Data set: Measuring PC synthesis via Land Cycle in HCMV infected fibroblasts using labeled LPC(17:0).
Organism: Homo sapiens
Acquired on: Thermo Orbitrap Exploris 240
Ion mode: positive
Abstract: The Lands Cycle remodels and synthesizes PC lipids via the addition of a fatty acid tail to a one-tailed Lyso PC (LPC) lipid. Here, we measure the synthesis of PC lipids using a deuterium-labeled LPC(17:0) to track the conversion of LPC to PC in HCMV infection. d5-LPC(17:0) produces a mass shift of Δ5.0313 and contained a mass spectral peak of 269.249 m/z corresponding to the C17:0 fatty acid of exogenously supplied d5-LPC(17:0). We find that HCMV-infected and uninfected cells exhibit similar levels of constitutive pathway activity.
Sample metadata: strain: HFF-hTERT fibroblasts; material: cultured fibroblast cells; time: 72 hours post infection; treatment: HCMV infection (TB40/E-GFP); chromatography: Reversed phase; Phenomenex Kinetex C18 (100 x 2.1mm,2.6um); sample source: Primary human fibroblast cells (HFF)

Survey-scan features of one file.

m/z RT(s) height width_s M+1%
680.6334 696 7.9e4 5 -
685.5313 696 6.2e4 7 -
664.6023 697 3.4e5 6 41
669.5577 697 3.1e5 7 53
748.6958 697 2.8e5 7 50
970.7847 697 9.3e4 6 81
646.4733 697 5.8e4 6 -
1054.8782 697 5.7e4 4 -
371.3582 697 5.5e4 8 -
587.4556 697 5.3e4 6 -
429.2401 697 5.3e4 45 -
894.8472 699 1.6e5 5 51
1071.3094 699 8.0e4 3 102
839.7086 699 6.9e4 8 -
546.3595 699 6.4e4 24 -
379.1306 699 5.2e4 41 -
942.8474 700 7.1e5 8 64
914.8155 700 4.2e5 8 66
834.7533 700 2.9e5 10 63
866.8156 700 1.9e5 6 49
928.8311 700 1.6e5 11 53
838.7844 700 1.3e5 6 66
1249.3494 700 1.2e5 4 118
852.8001 700 6.5e4 7 -
801.6932 701 3.7e5 5 49
893.6978 701 3.3e5 7 69
817.6671 701 7.6e4 5 -
908.7689 701 5.3e4 4 -
472.2174 702 7.4e4 52 -
996.8001 702 5.0e4 5 -
698.6803 703 6.3e5 4 47
1216.0945 703 3.9e5 4 96
635.5160 703 1.4e5 3 -
684.6648 703 1.3e5 3 47
702.6178 703 1.1e5 4 -
900.8361 703 1.0e5 7 -
656.6337 703 7.7e4 3 -
573.4399 703 6.9e4 30 -
349.2947 703 6.2e4 23 -
470.3687 703 5.6e4 70 -
447.3466 703 5.4e4 9 -
1316.1272 703 5.3e5 3 96
614.5866 703 2.8e5 4 51
787.5602 703 2.0e5 4 67
1311.1720 703 1.9e5 3 79
770.6433 703 1.3e5 4 -
777.5311 703 9.6e4 3 -
531.4622 703 8.9e4 29 -
288.9219 703 7.2e4 39 -
770.6795 704 5.4e5 5 64
697.5910 704 4.4e5 4 53
796.6957 704 4.4e5 5 60
1416.1581 704 4.3e5 4 140
1411.2026 704 3.9e5 3 123
728.6333 704 2.5e5 5 61
946.7845 704 1.3e5 7 58
902.8158 704 1.1e5 16 -
602.4471 704 9.2e4 9 -
683.5732 704 9.2e4 3 -
447.1559 704 6.8e4 8 -
1009.8177 704 6.7e4 4 -
548.3581 704 5.5e4 24 -
278.2453 705 1.5e5 224 -
1109.8502 705 1.5e5 3 77
884.7690 705 8.9e4 5 56
451.3611 705 8.7e4 26 -
302.3052 705 6.7e4 38 -
228.9654 705 5.6e4 16 -
420.3189 705 5.3e4 42 -
892.8312 706 4.1e5 7 67
925.7949 706 3.2e5 7 71
860.7687 706 1.7e5 11 74
843.6822 706 1.5e5 7 74
1342.1424 706 1.4e5 3 -
965.7411 706 1.1e5 10 -
879.8186 706 9.7e4 6 -
971.7272 706 7.9e4 6 -
549.4876 706 6.5e4 8 -
969.6930 706 6.0e4 8 -
529.4139 706 5.3e4 32 -
865.7238 706 4.9e4 9 -
940.8313 707 6.8e5 8 65
919.7134 707 4.7e5 7 71
864.8000 707 2.4e5 7 80
543.4294 707 6.8e4 13 -
685.4350 707 6.2e4 18 -
683.6524 708 2.1e5 4 -
948.8338 708 1.0e5 7 62
722.6801 708 8.9e4 4 -
988.7172 708 6.4e4 3 -
299.0616 708 6.3e4 12 -
429.0885 708 5.7e4 7 -
700.2516 708 5.2e4 14 -
490.3890 708 5.1e4 25 -
209.1172 708 5.4e5 22 -
661.5315 708 4.4e5 6 49
1572.4282 708 3.5e5 6 139
713.5446 708 9.2e4 3 -
730.5352 708 7.3e4 3 -
1263.1715 709 4.9e5 4 107
710.6801 709 4.2e5 5 42
926.8516 709 3.8e5 7 65
682.6490 709 2.9e5 6 -
371.3581 709 2.5e5 11 -
964.7372 709 1.4e5 10 -
1027.9727 709 1.3e5 7 68
1286.3585 709 1.2e5 3 112
1035.8341 709 1.2e5 5 72
696.6646 709 9.1e4 4 -
484.2751 709 6.6e4 21 -
1289.3559 709 5.2e4 5 -
1318.1427 710 2.7e5 3 98
1313.1872 710 1.4e5 3 -
673.5913 710 1.2e5 6 -
426.3423 710 6.6e4 10 -
577.5188 710 6.5e4 14 -
910.7842 710 6.4e4 7 61
906.2578 710 6.3e4 21 -
442.2950 710 6.0e4 30 -
747.6837 710 5.7e4 3 -
704.6331 710 5.7e4 7 -
760.6959 711 3.3e5 5 65
711.5470 711 2.5e5 5 54
732.6646 711 2.5e5 5 71
415.2114 711 6.4e4 25 -
441.2977 712 8.4e4 155 -
943.7139 712 7.4e4 3 -
258.2701 712 7.2e4 49 -
607.4332 712 5.2e4 7 -
918.8470 713 6.3e5 8 62
1006.8784 713 4.8e5 6 74
890.8156 713 4.0e5 7 60
904.8312 713 1.6e5 9 -
964.8313 713 9.9e4 7 -
921.7111 713 5.7e4 4 -
927.7395 713 2.8e5 5 61
869.6978 713 2.5e5 7 56
886.7842 713 1.4e5 13 69
992.8625 713 1.2e5 6 -
575.5029 713 7.8e4 13 -
810.7534 714 5.2e5 5 63
894.8469 714 2.6e5 6 57
815.7090 714 7.4e4 7 -
546.3595 714 6.8e4 24 -
786.7112 715 7.1e5 5 71
758.6799 715 5.7e5 4 71
776.7275 715 5.1e5 4 55
772.6955 715 1.8e5 5 -
699.6070 715 1.4e5 4 51
789.5760 715 1.4e5 5 -
730.6493 715 1.2e5 4 -
509.4562 715 9.4e4 43 -
713.5617 715 6.8e4 6 -
734.6801 715 6.2e4 5 -
503.4136 715 5.0e4 6 -
692.6336 716 5.7e5 4 56
743.6442 716 2.9e5 5 65
1370.1743 716 2.1e5 4 112
773.6992 716 1.4e5 6 -
1366.2231 716 1.3e5 3 -
766.5799 716 6.3e4 10 -
720.4099 716 5.7e4 58 -
728.6334 716 5.6e4 6 -
678.6176 717 1.6e5 6 68
683.5729 717 1.5e5 6 -
684.5767 717 1.2e5 3 -
467.1651 717 8.0e4 21 -
472.2175 717 6.3e4 30 -
812.5403 717 5.8e4 15 -
687.5470 717 5.5e5 5 41
736.6960 717 4.8e5 5 56
948.8002 717 4.7e5 7 77
708.6647 717 3.6e5 5 57
1320.1587 717 2.7e5 4 102
1282.1429 717 2.3e5 3 80
762.7114 717 2.3e5 5 52
1315.2028 717 1.9e5 4 93
748.6958 717 1.6e5 5 77
1061.8497 717 8.8e4 6 -
739.5598 717 8.2e4 6 61
693.6277 717 8.1e4 5 -
725.3654 717 7.9e4 41 -
680.6336 717 6.3e4 7 -
660.3527 717 6.2e4 53 -
610.4099 717 6.0e4 24 -
718.5305 717 5.9e4 16 -
1056.8944 717 5.8e4 7 -
428.1758 717 5.3e4 8 -
712.6960 718 2.4e5 4 45
1032.8942 718 1.9e5 7 85
628.6020 718 1.4e5 3 30
1324.8668 718 1.1e5 4 -
953.7554 718 1.1e5 7 66
722.6804 718 1.1e5 6 -
947.7274 718 7.2e4 7 -
353.2661 718 5.2e4 8 -
649.5913 718 5.2e4 5 -
930.8468 719 2.3e5 12 -
972.8000 719 9.5e4 12 63
349.2947 719 4.9e4 18 -
